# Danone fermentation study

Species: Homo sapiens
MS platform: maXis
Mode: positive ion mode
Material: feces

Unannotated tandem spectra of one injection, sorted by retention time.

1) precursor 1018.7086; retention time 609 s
87.042	3
117.091	2
273.181	2
291.212	2
302.201	2
337.080	2
337.114	2
445.249	2
466.652	2
505.338	2
561.349	2
621.424	3
622.436	2
679.072	2
679.460	4
853.583	5
911.643	3
912.618	3
932.141	2
936.668	2
937.117	2
946.194	2
988.665	2
989.692	3
990.190	8
990.705	2
991.207	3
995.147	2
995.687	2
1000.024	2
1015.214	5
1015.711	6
1016.218	7
1016.402	3
1016.732	13
1018.705	100

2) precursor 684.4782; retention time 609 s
81.032	55
87.045	36
117.095	42
175.134	100
186.125	43
215.143	35
233.177	60
247.833	36
267.177	60
273.184	36
285.852	31
305.869	29
306.212	50
325.232	30
351.226	43
366.139	69
367.138	36
380.245	35
389.249	43
409.773	49
438.297	34
447.299	60
505.332	49
561.366	52
603.412	30
621.407	41
679.455	82
684.474	38

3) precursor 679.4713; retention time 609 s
81.030	3
101.097	2
115.076	2
117.091	5
157.117	2
166.130	2
186.125	2
227.810	2
233.174	3
305.870	2
306.214	2
331.238	2
337.105	50
338.105	9
365.135	100
366.140	28
367.142	4
383.143	2
409.273	2
445.274	2
447.292	2
448.291	2
496.836	2
503.324	2
505.330	2
525.860	2
526.351	2
561.365	2
621.415	2
663.459	2
675.792	2
676.790	23
677.126	24
677.448	15
677.794	6
679.468	5

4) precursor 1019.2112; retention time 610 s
87.045	4
99.080	2
117.090	4
157.119	2
331.204	2
389.249	2
561.380	2
563.356	2
621.419	3
680.437	2
680.466	2
719.497	2
737.523	2
853.527	2
853.596	4
880.546	2
909.614	2
911.635	3
912.631	3
968.294	2
989.696	3
990.183	3
990.682	2
994.670	2
995.684	2
1008.211	3
1015.217	10
1015.717	12
1016.018	3
1016.222	13
1016.732	16
1017.240	10
1017.466	2
1017.578	2
1017.693	59
1019.207	100

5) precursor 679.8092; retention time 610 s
99.082	3
117.091	7
175.132	3
206.140	3
233.178	4
243.101	2
247.162	2
273.189	3
285.814	2
337.106	52
338.112	15
365.062	2
365.136	100
366.094	3
366.137	23
367.143	4
379.235	3
387.237	2
408.266	3
409.267	4
447.296	7
467.317	4
496.327	3
503.313	3
505.337	3
561.360	2
563.378	2
582.389	2
619.391	2
631.404	3
676.790	21
677.119	20
677.401	13
677.455	14
677.794	7
678.123	5

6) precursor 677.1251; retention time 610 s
81.030	2
87.044	3
99.079	3
117.090	7
175.131	3
186.120	5
215.150	2
228.821	4
247.829	3
255.154	3
285.854	3
286.860	2
337.104	42
338.110	10
365.137	100
366.138	16
387.232	3
437.280	2
447.292	5
467.308	2
487.323	3
495.319	3
496.841	2
503.320	2
505.328	4
545.363	3
554.373	3
563.367	2
631.414	2
632.421	2
673.463	5
674.506	3
675.148	4
675.450	5
675.513	3
677.125	28

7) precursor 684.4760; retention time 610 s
81.032	48
87.043	86
99.079	60
117.093	98
157.120	43
186.125	56
215.147	76
233.175	55
244.168	69
267.176	66
273.186	50
305.874	79
325.217	73
366.142	76
389.255	44
447.289	73
467.301	43
496.333	48
496.831	46
525.355	56
563.379	52
621.418	69
670.788	44
677.452	45
679.461	100
679.801	60
684.478	53

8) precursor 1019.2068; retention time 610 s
87.045	5
99.082	2
175.135	2
302.210	1
331.210	1
331.726	1
447.288	1
448.299	1
505.340	2
564.387	1
619.398	1
621.414	2
679.457	2
737.500	2
795.561	3
853.596	2
854.583	1
969.678	2
972.181	1
989.155	1
989.682	2
990.217	2
994.661	2
995.178	1
995.678	1
1008.226	2
1014.508	1
1015.200	8
1015.714	10
1016.120	1
1016.227	20
1016.731	22
1017.235	11
1017.422	2
1017.696	52
1019.206	100

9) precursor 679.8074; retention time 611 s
81.030	2
87.047	3
99.079	5
101.092	4
117.088	3
175.133	4
186.127	3
215.147	4
247.825	6
267.178	3
331.206	3
337.104	44
338.108	11
339.114	6
365.136	100
366.140	21
367.140	5
380.245	6
389.256	4
409.267	5
438.284	2
447.296	6
467.311	4
505.340	2
525.346	3
525.852	2
553.895	3
621.414	5
632.435	2
661.446	2
676.451	5
676.787	21
677.122	26
677.411	18
677.451	17
677.792	7

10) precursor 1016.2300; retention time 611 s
87.045	43
99.078	18
117.092	35
175.134	29
203.128	28
233.174	20
337.106	18
389.250	20
447.294	53
505.338	25
542.786	15
545.358	19
563.385	16
619.455	14
621.419	31
677.435	14
679.459	21
737.493	45
738.498	25
795.540	18
803.232	14
851.533	15
853.597	31
909.608	17
911.620	24
931.628	15
969.667	25
989.699	16
994.678	16
995.197	33
1012.162	22
1013.219	21
1013.705	26
1014.260	28
1016.222	100

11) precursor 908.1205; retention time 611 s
93.072	5
99.079	13
117.091	6
149.136	5
157.123	14
175.987	5
200.122	6
215.161	5
235.153	5
287.194	6
325.217	4
337.104	9
365.130	6
424.986	5
429.265	7
447.305	5
487.318	8
563.883	5
585.417	5
587.365	6
821.908	5
841.656	5
860.079	5
860.894	6
863.604	6
873.073	6
884.606	8
885.117	7
904.708	6
905.057	6
905.125	17
905.637	19
906.104	10
906.164	13
906.309	6
908.122	100

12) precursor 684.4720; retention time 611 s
87.043	56
99.081	49
115.076	45
117.091	86
157.122	42
175.132	58
186.123	57
215.145	58
244.166	68
247.830	42
267.176	49
291.219	39
305.870	42
313.198	36
344.899	35
351.225	36
365.134	34
367.139	38
389.251	63
496.825	40
505.338	100
525.357	45
563.381	55
621.416	65
679.474	60
684.474	55

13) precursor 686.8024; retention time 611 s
99.081	5
117.091	4
157.105	1
157.122	2
175.132	3
186.124	2
215.146	2
233.178	2
244.169	2
247.829	2
267.180	2
273.187	3
302.208	2
305.870	3
306.208	2
363.912	2
380.243	2
409.274	2
438.286	2
447.294	3
496.338	2
505.331	2
563.373	2
621.418	2
679.462	3
679.812	2
684.471	3
684.806	2
685.153	5
686.803	100

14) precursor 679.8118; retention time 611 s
81.030	3
87.045	3
99.081	4
101.094	4
115.077	3
117.089	6
157.120	4
175.135	2
215.145	3
233.176	3
247.831	4
267.181	4
273.188	4
302.208	2
305.875	3
337.056	2
337.104	44
338.107	7
365.136	100
366.139	18
380.245	3
389.252	5
409.266	2
409.759	3
438.789	2
445.274	3
447.295	6
467.315	3
505.340	5
525.851	3
676.789	18
677.121	25
677.407	16
677.450	16
677.790	3
678.115	3

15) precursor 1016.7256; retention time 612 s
81.032	10
87.045	24
117.091	11
175.136	11
215.152	14
233.178	14
447.288	17
457.272	8
545.362	8
621.450	13
647.433	9
679.456	33
737.504	17
738.514	10
795.550	21
796.550	11
853.588	22
854.583	14
911.628	20
912.644	9
969.672	15
971.658	8
995.193	15
1008.226	8
1013.245	15
1013.770	8
1014.272	9
1015.145	12
1015.218	44
1016.735	100

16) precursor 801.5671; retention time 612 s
87.043	56
99.078	24
186.124	28
337.108	22
351.226	19
371.246	27
438.292	28
447.296	26
495.318	20
496.342	38
496.841	20
505.332	35
525.354	32
525.855	21
554.371	22
563.380	23
583.386	22
677.466	23
737.501	44
783.550	23
784.201	30
795.581	21
797.622	27
799.573	53
799.906	34
801.561	100

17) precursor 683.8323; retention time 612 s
81.029	34
87.044	42
99.080	34
117.090	100
186.121	53
233.175	38
244.167	29
247.832	45
267.176	37
286.859	32
305.874	45
331.211	33
337.108	30
338.110	51
365.137	65
366.139	87
380.251	32
389.248	41
438.287	46
438.786	29
447.297	70
467.314	67
505.334	55
554.876	41
563.378	49
621.416	71
679.462	77

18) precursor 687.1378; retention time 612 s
81.031	3
87.044	2
99.079	2
117.090	3
157.123	3
175.133	2
186.124	2
215.146	2
233.176	2
244.165	2
247.833	2
267.177	3
273.185	2
286.860	2
305.869	2
325.220	2
331.211	2
389.254	2
409.268	3
438.286	3
447.289	3
467.307	2
505.336	2
525.350	1
554.381	2
554.869	1
563.378	2
621.415	2
679.462	4
680.466	2
684.468	1
684.802	3
685.147	5
685.435	6
685.489	6
687.137	100

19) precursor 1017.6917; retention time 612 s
87.043	24
99.081	3
115.073	4
117.092	5
157.127	5
175.135	6
215.164	2
447.290	3
505.338	7
563.377	6
621.415	9
679.466	3
680.451	2
737.504	7
738.506	5
793.526	3
795.538	7
796.545	7
853.606	8
854.583	3
854.650	3
911.632	5
912.619	4
913.641	2
924.566	3
969.661	4
972.688	3
994.685	3
995.178	6
996.188	3
1014.271	3
1014.763	5
1015.211	18
1015.720	26
1016.065	3
1017.688	100

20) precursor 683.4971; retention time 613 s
81.031	61
87.043	36
99.079	48
117.089	81
175.133	73
186.123	55
267.179	43
305.873	45
306.208	59
325.223	49
331.215	45
337.106	62
338.107	75
365.136	100
366.139	100
380.245	46
409.268	72
409.768	43
438.287	64
447.294	84
467.311	68
496.332	36
505.337	97
525.353	38
554.372	37
563.378	61
621.417	77
679.466	54

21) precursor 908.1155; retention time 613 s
87.041	5
157.125	8
200.125	4
246.143	4
293.213	4
322.717	4
362.261	5
375.934	4
447.306	6
500.319	4
547.367	4
555.319	4
588.789	4
622.912	4
687.728	4
803.244	4
863.565	5
865.094	4
872.565	4
873.624	5
879.097	3
884.611	9
885.120	12
886.110	5
904.137	6
904.613	5
904.690	5
905.142	24
905.409	4
905.496	4
905.550	9
905.640	15
905.935	4
906.153	6
906.589	4
908.119	100

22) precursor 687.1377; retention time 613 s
81.031	2
87.044	1
99.080	2
101.095	1
117.091	4
157.122	1
175.132	2
186.123	3
233.174	2
244.166	1
267.178	2
273.182	2
305.870	1
306.206	2
325.218	2
389.255	2
409.266	1
438.286	1
438.790	1
447.294	3
467.306	3
467.809	2
496.330	2
505.333	2
563.382	2
621.420	3
679.467	3
679.813	2
680.462	1
684.471	2
684.806	2
685.150	5
685.440	5
685.480	6
687.137	100

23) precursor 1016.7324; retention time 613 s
81.032	7
87.044	26
99.081	6
117.090	20
175.134	9
200.122	8
313.200	6
337.107	7
429.281	7
448.297	8
475.291	6
505.332	14
563.376	16
621.413	7
623.425	6
679.460	17
680.466	11
737.497	10
795.544	27
796.557	12
853.584	18
854.600	7
911.628	11
969.672	11
994.676	12
995.187	14
995.682	12
1012.722	9
1013.221	10
1013.739	6
1014.256	11
1014.744	7
1015.197	52
1016.732	100

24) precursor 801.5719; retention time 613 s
87.044	21
115.074	15
175.133	14
233.176	21
389.252	18
438.287	17
447.301	20
467.308	20
496.328	17
496.827	16
505.339	27
583.397	14
621.414	12
679.438	12
687.477	14
737.507	25
738.506	14
783.535	12
784.198	12
795.554	17
797.535	13
799.226	25
799.543	25
799.924	20
801.563	100

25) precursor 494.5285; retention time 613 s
90.975	4
99.079	2
132.996	1
143.100	1
145.084	2
158.152	2
158.929	2
158.971	5
162.903	2
172.036	2
184.069	2
226.945	2
242.249	4
266.230	2
271.281	2
283.156	2
311.011	2
321.170	2
326.120	2
326.345	2
326.943	2
337.104	2
358.117	2
368.972	2
369.791	4
391.136	2
424.967	2
428.212	2
431.232	2
439.244	2
454.028	2
454.973	1
457.311	3
492.508	2
492.557	6
494.530	100

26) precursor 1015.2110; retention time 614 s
87.043	48
99.082	18
117.091	33
157.121	12
175.133	22
177.120	25
244.171	12
271.148	13
389.253	16
447.298	16
505.340	30
563.378	29
603.399	14
621.421	46
679.460	52
737.504	49
738.525	15
795.538	39
796.554	23
853.586	48
854.552	12
855.592	15
911.626	43
912.631	16
969.673	13
970.659	22
994.675	23
994.725	12
995.194	41
995.679	19
1015.205	100

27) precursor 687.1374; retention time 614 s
81.030	2
87.044	1
99.080	2
117.091	3
157.121	2
175.133	2
186.124	2
215.145	2
233.177	2
244.166	2
247.832	3
248.167	1
267.177	2
302.207	1
305.873	2
325.221	2
380.247	2
389.254	2
409.269	2
438.289	2
447.294	2
467.311	2
496.331	2
505.333	2
563.375	1
621.419	2
679.468	3
679.811	2
680.147	2
680.464	1
684.469	2
684.815	2
685.150	4
685.439	11
685.484	5
687.139	100

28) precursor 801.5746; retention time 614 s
87.043	21
99.080	16
117.091	17
157.125	19
175.135	20
186.127	16
200.122	15
233.169	15
255.157	23
363.915	14
380.250	16
389.250	25
438.292	24
447.283	14
496.842	18
503.333	14
563.384	15
583.398	16
612.396	14
622.431	16
679.446	17
737.493	20
783.887	21
795.546	17
799.258	18
799.569	26
799.921	26
801.567	100

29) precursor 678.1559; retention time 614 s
81.032	5
99.079	7
101.095	6
117.090	9
157.124	7
175.135	11
186.124	7
215.149	5
228.819	5
233.175	7
244.168	5
247.833	6
248.164	4
267.177	5
305.868	5
325.222	5
331.207	5
337.104	40
338.107	9
365.083	5
365.138	100
366.138	16
389.250	8
409.263	9
438.284	8
439.199	7
447.293	9
467.320	6
495.266	5
496.326	8
505.331	12
563.381	8
607.395	4
621.415	5
663.453	8
675.961	5

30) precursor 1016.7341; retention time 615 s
87.044	29
99.080	9
117.090	10
157.121	5
175.133	15
233.176	7
261.169	8
313.195	6
351.220	6
447.297	10
505.337	12
563.378	11
564.387	6
621.420	13
622.433	6
679.463	18
735.482	5
737.501	15
738.502	5
795.540	18
796.542	14
853.582	19
854.596	9
911.625	13
967.645	5
969.666	8
994.690	16
995.181	14
995.680	8
1012.718	12
1013.232	7
1013.770	5
1014.242	8
1014.743	9
1015.207	38
1016.732	100

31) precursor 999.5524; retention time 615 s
101.092	1
117.093	2
337.105	100
338.107	16
339.112	5
685.354	1
685.439	16
686.438	8
687.151	1
687.446	3
997.233	1
999.550	2

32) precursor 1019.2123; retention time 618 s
81.030	1
87.044	1
99.078	1
101.095	1
117.092	1
157.122	1
175.131	1
233.185	1
389.254	1
447.292	2
505.329	1
563.377	2
564.379	1
621.417	2
622.418	1
679.462	2
680.462	1
737.509	3
738.504	1
795.546	3
796.541	1
853.591	1
854.602	1
911.636	2
912.635	1
994.668	1
996.182	1
1008.222	1
1015.208	2
1015.705	2
1016.230	12
1016.736	10
1017.146	1
1017.231	6
1017.686	13
1019.212	100

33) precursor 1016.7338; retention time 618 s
81.031	7
87.044	13
117.090	11
157.124	9
175.133	12
389.253	8
447.291	11
505.338	17
563.377	21
621.418	24
622.426	10
679.461	24
680.471	7
737.498	33
738.501	14
795.542	31
796.551	12
853.584	25
854.587	7
911.631	11
912.641	9
969.663	14
970.657	7
994.688	8
995.167	6
995.682	11
1013.731	11
1014.260	11
1015.216	22
1016.731	100

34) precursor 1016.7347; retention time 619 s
87.044	17
99.080	13
117.091	16
175.134	13
389.258	9
447.290	29
505.329	18
563.376	16
564.384	11
621.419	24
622.422	12
679.466	33
680.465	11
687.492	7
719.492	7
737.504	39
738.506	14
795.547	39
796.539	14
853.582	17
854.582	12
911.629	24
912.627	15
969.687	9
970.674	8
994.696	12
995.191	10
1007.733	7
1010.704	10
1013.750	10
1014.252	16
1015.207	27
1016.735	100

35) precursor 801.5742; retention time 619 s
87.046	23
99.081	27
157.125	14
233.174	14
380.245	15
389.252	16
409.269	22
438.296	29
438.793	15
447.297	27
467.306	17
496.334	21
496.836	13
505.336	19
525.352	35
525.851	24
554.373	30
563.379	16
583.394	16
641.440	24
679.455	14
687.140	17
737.504	27
738.502	13
795.553	42
799.932	20
801.577	100

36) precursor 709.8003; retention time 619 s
117.092	3
194.226	3
210.897	3
245.886	3
248.916	2
322.208	3
325.225	3
337.099	4
365.036	3
365.135	100
366.143	15
391.256	3
495.005	2
561.534	3
607.410	3
621.419	3
641.820	3
662.925	3
663.473	2
669.593	4
672.970	3
686.136	5
686.725	4
686.803	60
687.137	83
687.476	40
687.806	18
688.150	11
688.481	4
705.807	9
706.142	11
706.480	21
706.824	14
707.161	7
707.287	3
707.502	8

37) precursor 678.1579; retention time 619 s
81.031	12
87.043	7
99.080	11
101.096	8
117.090	13
157.123	13
175.131	9
233.175	9
247.829	15
267.178	11
273.187	9
286.861	7
305.872	9
313.198	8
337.106	61
338.106	8
365.138	100
366.143	24
380.246	13
389.253	12
409.269	18
409.773	8
438.288	19
439.206	9
447.301	7
467.310	19
495.266	12
496.327	12
505.340	10
525.354	7
551.328	15
563.380	13
607.394	10
621.417	11
663.457	25
664.462	8

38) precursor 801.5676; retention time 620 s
81.031	25
117.091	45
175.135	18
313.194	18
364.243	21
389.249	39
409.268	24
438.286	21
438.795	24
447.295	24
496.330	56
496.834	20
505.335	23
525.353	29
554.370	18
583.386	27
583.895	18
621.401	19
679.460	54
737.501	41
795.549	44
796.555	19
801.562	100

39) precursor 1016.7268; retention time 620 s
87.043	9
99.079	7
117.091	12
175.135	5
186.123	5
233.175	7
313.202	7
389.248	11
447.294	17
505.336	15
545.369	5
563.380	15
564.375	6
621.421	15
622.425	9
679.460	26
680.470	6
737.499	22
738.496	7
795.540	35
796.548	9
853.583	19
854.590	13
911.621	14
912.641	12
969.677	12
970.673	8
994.663	7
1013.748	11
1014.258	10
1015.193	15
1016.734	100

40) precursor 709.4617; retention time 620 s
184.894	2
186.125	3
215.151	2
255.157	2
257.237	2
264.187	3
337.107	5
365.135	100
366.081	2
366.139	19
367.140	3
372.751	2
551.323	2
686.104	2
686.149	4
686.422	2
686.602	3
686.725	3
686.803	53
687.136	68
687.468	44
687.619	2
687.806	21
688.145	5
688.807	3
705.469	6
705.754	3
705.813	19
705.985	3
706.146	32
706.481	28
706.809	14
707.158	6
707.488	5
707.563	3
707.594	3
